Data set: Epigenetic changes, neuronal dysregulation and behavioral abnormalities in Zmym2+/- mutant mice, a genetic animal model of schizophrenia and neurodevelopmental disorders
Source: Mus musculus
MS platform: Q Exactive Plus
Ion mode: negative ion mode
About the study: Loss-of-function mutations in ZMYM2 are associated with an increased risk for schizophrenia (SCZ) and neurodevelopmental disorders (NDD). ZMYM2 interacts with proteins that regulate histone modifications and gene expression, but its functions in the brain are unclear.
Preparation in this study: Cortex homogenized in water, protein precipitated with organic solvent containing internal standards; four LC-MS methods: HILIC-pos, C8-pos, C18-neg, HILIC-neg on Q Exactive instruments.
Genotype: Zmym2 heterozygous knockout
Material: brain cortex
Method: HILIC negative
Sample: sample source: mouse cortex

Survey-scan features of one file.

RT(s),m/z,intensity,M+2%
820,413.825,2.8e5,-
820,414.822,1.9e5,-
820,73.029,1.8e5,-
820,432.833,1.3e5,-
820,140.986,2.7e5,-
820,76.970,1.4e6,-
821,73.030,2.1e5,-
822,122.976,3.8e5,-
822,172.952,2.1e5,-
823,73.030,2.0e5,-
823,122.976,3.6e5,-
823,96.960,3.0e5,-
825,96.960,2.5e5,-
825,136.937,2.1e5,-
826,136.937,2.5e5,-
827,73.030,2.0e5,-
827,121.030,1.1e5,-
828,122.976,4.9e5,-
828,73.030,2.6e5,-
828,136.937,2.7e5,-
828,313.931,1.9e5,-
828,172.967,1.6e5,-
830,130.087,1.6e5,-
830,154.941,1.8e5,-
830,96.960,2.3e5,-
830,175.955,1.1e5,-
830,122.976,6.2e5,-
830,391.909,1.2e5,-
831,140.986,2.7e5,-
832,172.966,2.3e5,-
832,73.030,2.4e5,-
834,168.963,1.5e5,-
834,136.937,2.8e5,-
834,172.964,2.2e5,-
835,122.976,7.5e5,-
835,163.986,4.1e5,-
836,95.980,1.2e5,-
836,140.986,2.8e5,-
836,73.030,2.4e5,-
836,172.737,1.3e5,-
837,156.952,2.8e5,-
838,89.024,8.9e5,-
838,136.937,3.1e5,-
838,122.976,9.0e5,-
838,96.960,2.1e5,-
838,154.942,1.7e5,-
839,241.980,3.4e5,-
839,136.991,1.2e5,-
839,73.030,2.4e5,-
841,89.024,7.9e5,-
842,163.986,1.4e5,-
842,122.976,9.4e5,-
842,96.976,1.9e5,-
843,154.941,1.8e5,-
843,95.980,1.7e5,-
844,89.024,7.5e5,-
845,172.951,1.9e5,-
846,130.087,1.6e5,-
846,99.009,1.2e5,-
847,172.950,2.1e5,-
847,119.017,1.8e5,-
848,96.960,1.5e5,-
848,136.937,2.7e5,-
849,118.041,2.5e5,-
849,122.976,1.1e6,-
849,73.030,2.6e5,-
849,96.960,1.5e5,-
851,122.976,1.2e6,-
852,96.960,1.5e5,-
852,95.980,1.2e5,-
852,449.292,2.0e5,-
852,122.976,1.3e6,-
852,180.981,1.1e6,-
853,136.937,2.7e5,-
853,89.024,7.2e5,-
855,77.970,1.6e5,-
855,95.980,1.2e5,-
855,249.023,2.1e5,-
855,89.024,8.6e5,-
855,279.996,6.1e5,-
856,405.012,4.6e5,-
857,173.009,1.1e5,-
857,172.951,1.9e5,-
857,280.498,1.9e5,-
857,116.072,1.2e5,-
858,89.024,6.8e5,-
858,77.970,1.8e5,-
858,136.937,3.0e5,-
858,227.202,1.8e5,-
858,79.957,1.4e5,-
858,122.976,1.4e6,-
858,265.148,5.7e5,-
859,99.009,1.1e5,-
859,89.024,6.1e5,-
859,416.271,1.1e5,-
860,108.996,3.8e5,-
860,154.941,1.7e5,-
860,172.951,2.1e5,-
860,95.980,1.4e5,-
862,407.282,6.4e5,-
862,122.976,1.4e6,-
862,154.954,1.4e5,-
863,73.030,2.8e5,-
863,511.328,2.4e5,-
863,434.300,2.0e5,-
863,297.153,1.6e5,-
863,89.024,5.5e5,-
864,136.937,2.8e5,-
864,408.285,1.3e5,-
864,364.239,1.3e5,-
865,293.180,3.4e5,-
865,155.002,3.2e5,-
865,390.255,2.4e5,-
865,79.957,1.9e5,-
866,139.015,5.2e5,-
866,119.017,2.6e5,-
866,154.956,1.3e5,-
866,311.169,5.0e5,-
866,281.249,1.7e5,-
867,118.993,2.0e5,-
867,433.297,8.8e5,-
868,330.998,1.6e5,-
868,325.185,4.6e5,7
869,73.030,2.6e5,-
869,89.024,5.9e5,-
869,269.249,2.7e5,-
869,124.999,1.2e5,-
870,108.996,5.9e5,-
871,124.999,1.4e5,-
872,73.030,2.4e5,-
872,139.015,7.0e5,-
872,122.976,1.3e6,-
872,339.201,1.7e5,-
873,123.992,1.6e5,-
874,108.996,7.1e5,-
874,78.967,1.4e5,-
875,73.030,2.7e5,-
875,122.976,1.4e6,-
875,89.024,5.9e5,-
876,95.980,1.7e5,-
876,136.937,2.3e5,-
876,139.015,7.7e5,-
876,124.999,1.2e5,-
878,154.941,1.5e5,-
878,172.950,1.6e5,-
878,139.015,7.9e5,-
879,77.970,2.4e5,-
879,78.967,1.5e5,-
879,136.937,2.3e5,-
879,123.992,1.8e5,-
880,139.015,7.7e5,-
880,73.030,2.8e5,-
880,78.967,1.6e5,-
881,139.015,8.4e5,-
881,108.996,9.7e5,-
881,95.980,1.5e5,-
881,124.999,1.5e5,-
882,172.951,1.6e5,-
882,77.970,2.4e5,-
883,154.941,1.5e5,-
883,95.980,1.3e5,-
883,123.992,1.8e5,-
883,122.976,1.2e6,-
884,108.996,1.0e6,-
884,90.986,4.0e5,-
884,124.999,1.6e5,-
885,122.976,1.2e6,-
885,123.992,2.1e5,-
885,124.999,1.7e5,-
886,77.970,2.4e5,-
886,90.986,4.0e5,-
887,139.015,9.5e5,-
887,123.992,2.3e5,-
887,78.967,1.8e5,-
888,172.951,1.5e5,-
889,90.986,4.7e5,-
889,139.015,9.8e5,-
889,95.980,1.6e5,-
890,123.991,2.1e5,-
890,124.999,1.7e5,-
890,122.976,1.1e6,-
890,78.967,1.7e5,-
890,95.980,1.4e5,-
891,139.015,9.6e5,-
891,77.970,2.5e5,-
893,139.015,9.5e5,-
893,90.986,5.4e5,-
893,122.976,1.0e6,-
893,169.963,1.2e5,-
894,139.015,1.0e6,-
894,124.999,1.8e5,-
895,172.951,1.3e5,-
895,139.015,1.1e6,-
895,122.976,9.9e5,-
895,253.021,2.8e5,-
895,123.992,2.4e5,-
895,136.937,2.5e5,-
895,97.988,1.1e5,-
895,95.980,1.3e5,-
896,123.992,2.1e5,-
896,172.951,1.4e5,-
896,77.970,2.6e5,-
896,124.999,1.8e5,-
896,73.030,2.8e5,-
896,78.967,1.9e5,-
897,174.955,1.2e6,-
897,97.988,1.1e5,-
897,123.012,1.4e5,-
897,139.015,1.1e6,-
898,123.992,2.2e5,-
898,95.980,1.5e5,-
898,123.012,1.5e5,-
899,172.950,1.3e5,-
900,90.986,7.5e5,-
900,78.967,2.2e5,-
900,124.999,2.0e5,-
901,122.976,9.0e5,-
901,95.980,1.5e5,-
901,248.974,9.9e5,-
901,123.992,2.2e5,-
901,139.015,1.0e6,-
901,136.937,2.2e5,-
902,95.980,1.5e5,-
902,124.999,1.8e5,-
903,90.986,7.8e5,-
903,77.970,3.0e5,-
904,122.976,8.3e5,-
904,123.992,2.3e5,-
905,95.980,1.6e5,-
905,124.999,2.0e5,-
905,97.988,1.2e5,-
906,139.015,1.1e6,-
906,123.012,2.1e5,-
906,77.970,2.7e5,-
906,95.980,1.4e5,-
907,122.976,8.9e5,-
907,123.012,2.6e5,-
908,77.970,3.4e5,-
908,123.991,2.4e5,-
908,139.015,1.1e6,-
909,124.999,1.8e5,-
909,130.087,1.2e5,-
909,139.015,1.1e6,-
909,95.980,1.5e5,-
910,78.967,2.4e5,-
910,123.012,2.6e5,-
910,95.980,1.3e5,-
911,123.991,2.3e5,-
911,123.056,1.3e5,-
912,123.012,2.9e5,-
912,73.030,3.0e5,-
912,122.976,7.1e5,-
912,124.999,2.2e5,-
913,123.992,2.6e5,-
913,97.988,1.1e5,-
913,123.012,3.0e5,-
915,122.976,6.9e5,-
915,123.012,3.5e5,-
915,136.937,1.9e5,-
916,77.970,2.9e5,-
916,130.087,1.1e5,-
917,136.937,1.9e5,-
917,95.980,1.6e5,-
918,122.976,6.4e5,-
919,124.999,2.3e5,-
919,90.986,1.4e6,-
919,89.024,2.9e5,-
919,97.988,1.1e5,-
919,139.015,1.2e6,-
919,123.012,4.0e5,-
920,123.056,1.4e5,-
920,123.992,2.5e5,-
920,77.970,3.4e5,-
921,124.999,2.1e5,-
921,95.980,1.6e5,-
922,119.017,3.9e5,-
923,122.976,6.0e5,-
923,123.012,4.8e5,-
923,77.970,3.2e5,-
923,136.937,2.0e5,-
923,78.967,2.4e5,-
923,123.056,1.3e5,-
923,73.030,2.8e5,-
923,97.988,1.2e5,-
924,123.992,2.7e5,-
924,124.999,2.2e5,-
925,122.976,5.7e5,-
925,123.012,5.5e5,-
926,77.970,3.5e5,-
926,254.961,1.6e5,-
926,95.980,1.5e5,-
926,123.057,1.4e5,-
926,123.012,6.6e5,-
926,193.054,2.8e5,-
927,124.999,2.1e5,-
928,139.015,1.1e6,-
928,78.967,2.6e5,-
928,130.087,1.2e5,-
928,77.970,3.8e5,-
928,89.024,2.6e5,-
928,123.992,2.4e5,-
928,136.937,1.7e5,-
929,124.999,2.1e5,-
929,73.030,2.6e5,-
930,77.970,3.7e5,-
931,123.012,7.5e5,-
931,122.976,4.5e5,-
932,139.015,1.2e6,-
932,123.056,1.8e5,-
932,124.999,2.3e5,-
932,136.937,1.6e5,-
934,123.992,2.5e5,-
934,95.980,1.4e5,-
935,123.012,8.6e5,-
935,123.992,2.3e5,-
936,139.015,1.1e6,-
936,124.999,2.5e5,-
937,123.012,1.0e6,-
937,122.976,4.3e5,-
937,123.057,2.0e5,-
939,123.012,1.1e6,-
939,123.992,2.4e5,-
939,110.993,1.6e5,-
939,91.985,1.3e5,-
939,97.988,1.2e5,-
940,123.056,2.3e5,-
940,122.976,4.3e5,-
940,139.015,1.1e6,-
941,156.944,6.5e5,-
941,123.992,2.3e5,-
941,77.970,4.0e5,-
941,124.999,2.5e5,-
941,208.069,1.5e5,-
942,136.937,1.4e5,-
942,130.087,1.1e5,-
942,73.030,2.8e5,-
943,139.015,1.2e6,-
943,123.012,1.2e6,-
943,124.999,2.5e5,-
944,123.992,2.7e5,-
944,95.980,1.4e5,-
944,314.874,1.3e5,-
944,119.017,4.7e5,-
944,136.937,1.5e5,-
944,100.934,1.5e5,-
944,123.056,2.2e5,-
945,110.993,1.7e5,-
945,97.988,1.1e5,-
945,139.015,1.2e6,-
945,176.043,5.4e5,-
945,124.999,2.4e5,-
945,123.012,1.3e6,-
945,123.056,2.4e5,-
947,124.999,2.5e5,-
948,136.937,1.5e5,-
949,110.993,1.8e5,-
949,123.056,2.6e5,-
950,139.015,1.2e6,-
950,169.963,3.3e5,-
950,122.976,3.6e5,-
951,124.999,2.6e5,-
951,123.991,2.4e5,-
951,91.985,1.9e5,-
951,285.047,3.1e5,-
951,110.993,1.7e5,-
952,119.017,4.7e5,-
952,109.996,2.9e5,-
952,176.047,6.5e5,-
952,139.015,1.3e6,-
952,123.056,2.8e5,-
952,215.005,1.2e5,-
952,130.087,1.2e5,-
953,123.992,2.7e5,-
953,124.999,2.5e5,-
953,89.024,2.4e5,-
954,177.040,3.7e5,-
954,188.971,3.6e5,-
954,73.030,2.7e5,-
954,209.067,1.3e5,-
955,187.973,5.0e5,-
955,201.989,1.3e5,-
955,200.990,1.2e6,-
955,208.073,2.2e5,-
955,110.993,2.0e5,-
955,92.983,1.2e5,-
956,123.992,3.0e5,-
956,160.912,1.8e5,-
956,156.944,6.3e5,-
956,77.970,4.6e5,-
956,246.941,3.9e5,-
956,170.960,2.3e5,-
956,158.912,2.2e5,-
956,136.937,1.5e5,-
956,139.015,1.3e6,-
956,169.963,3.9e5,-
956,182.979,3.8e5,-
956,146.966,3.0e5,-
956,118.993,2.8e5,-
956,194.940,1.7e5,-
956,97.988,1.4e5,-
957,123.056,3.1e5,-
957,124.999,2.9e5,-
957,78.967,3.0e5,-
957,123.992,2.8e5,-
957,91.985,1.8e5,-
957,92.983,1.3e5,-
957,257.047,1.1e5,-
958,139.015,1.3e6,-
